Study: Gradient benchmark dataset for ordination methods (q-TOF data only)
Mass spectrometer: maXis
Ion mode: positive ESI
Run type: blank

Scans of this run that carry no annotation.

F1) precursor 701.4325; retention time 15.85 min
mz, Intensity
120.091, 6
216.096, 6
244.990, 5
301.225, 6
361.176, 5
575.507, 6
671.384, 13
672.378, 6
699.560, 6
701.430, 1000

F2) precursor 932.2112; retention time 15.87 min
mz, Intensity
123.041, 58
145.085, 56
357.065, 54
361.187, 54
932.203, 1000

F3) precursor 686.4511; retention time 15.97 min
mz, Intensity
117.088, 968
195.099, 968
655.443, 1000
683.416, 904

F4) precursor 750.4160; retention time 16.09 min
mz, Intensity
177.129, 31
283.097, 22
331.217, 24
347.186, 24
679.327, 27
693.343, 65
709.212, 24
709.286, 59
709.384, 1000
710.287, 30
710.385, 596
711.382, 503
712.386, 114
713.377, 32

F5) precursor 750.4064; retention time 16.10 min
mz, Intensity
305.174, 24
621.409, 22
693.356, 37
694.347, 30
709.295, 53
709.379, 1000
710.382, 501
711.382, 435
712.378, 131

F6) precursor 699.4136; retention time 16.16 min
mz, Intensity
146.094, 53
625.394, 49
697.623, 51
699.411, 1000

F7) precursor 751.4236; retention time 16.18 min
mz, Intensity
93.071, 10
173.111, 10
303.971, 10
331.987, 14
653.320, 17
693.351, 34
694.343, 13
695.349, 25
709.135, 10
709.381, 1000
710.383, 361
711.379, 458
712.381, 225
713.380, 20
751.416, 11

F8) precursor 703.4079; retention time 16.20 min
mz, Intensity
226.948, 45
277.055, 43
481.253, 57
483.224, 109
484.222, 52
497.287, 44
599.285, 46
613.569, 50
631.316, 80
645.369, 83
646.368, 112
655.355, 52
671.295, 55
671.388, 1000
672.288, 60
672.388, 449
673.371, 135
685.400, 118
699.417, 68
700.416, 230
701.431, 755
703.417, 315

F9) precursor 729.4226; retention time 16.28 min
mz, Intensity
211.094, 23
479.224, 26
524.844, 23
536.309, 23
647.427, 44
648.418, 57
683.415, 88
684.426, 55
685.305, 26
685.435, 1000
686.353, 43
686.437, 718
687.437, 174
688.445, 26
726.459, 23
729.426, 562

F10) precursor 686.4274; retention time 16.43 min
mz, Intensity
123.042, 959
221.116, 918
683.536, 888
683.610, 888
684.582, 1000

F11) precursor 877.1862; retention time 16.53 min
mz, Intensity
137.002, 71
217.110, 46
285.031, 40
359.055, 350
360.054, 67
361.052, 65
362.049, 45
433.075, 351
434.077, 104
435.067, 50
467.104, 405
468.102, 151
469.097, 104
541.120, 1000
542.119, 675
543.121, 291
544.131, 87
615.143, 224
616.136, 150
617.149, 67
874.176, 72
875.182, 92

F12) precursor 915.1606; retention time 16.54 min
mz, Intensity
82.948, 39
359.054, 54
541.121, 66
855.088, 36
855.204, 1000
856.208, 741
857.208, 838
858.210, 323
859.206, 174
860.217, 42

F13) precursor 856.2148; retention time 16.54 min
mz, Intensity
223.065, 336
225.057, 207
285.013, 232
299.062, 346
300.063, 213
301.059, 224
355.069, 1000
356.069, 564
357.066, 776
358.068, 577
359.027, 330
359.071, 224
360.028, 232
361.028, 469
362.030, 214
371.101, 268
372.103, 213
373.096, 297
374.099, 188
431.082, 224
432.090, 186
856.211, 880

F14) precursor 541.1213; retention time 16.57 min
mz, Intensity
165.052, 51
221.118, 86
254.105, 50
256.266, 213
264.267, 59
282.054, 72
283.087, 59
283.267, 70
299.058, 51
301.074, 51
311.291, 189
312.295, 65
346.964, 58
541.124, 1000

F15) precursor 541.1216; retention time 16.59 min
mz, Intensity
256.261, 78
264.271, 45
265.267, 25
281.033, 21
283.264, 59
284.292, 46
299.058, 21
301.057, 36
302.061, 29
309.162, 27
311.293, 54
312.288, 26
327.967, 20
343.225, 20
541.122, 1000

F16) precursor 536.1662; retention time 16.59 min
mz, Intensity
147.068, 84
149.046, 123
167.054, 283
168.061, 77
221.084, 110
225.046, 161
240.089, 75
281.055, 133
282.278, 113
299.059, 1000
300.063, 157
301.054, 77
318.789, 171
326.966, 116
336.802, 178
341.019, 88
344.973, 116
363.787, 123
381.808, 87
408.789, 117
415.043, 73
426.797, 167

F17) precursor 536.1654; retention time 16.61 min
mz, Intensity
147.066, 149
149.045, 301
167.056, 337
225.044, 90
239.093, 132
281.050, 348
282.055, 106
282.277, 103
299.062, 1000
300.059, 311
301.059, 155
318.795, 99
336.805, 149
341.014, 94
344.979, 250
354.815, 85
364.787, 86
381.796, 171
408.789, 86
415.040, 221
426.797, 149
453.782, 89

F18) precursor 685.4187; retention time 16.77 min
mz, Intensity
207.099, 823
327.126, 681
683.550, 1000
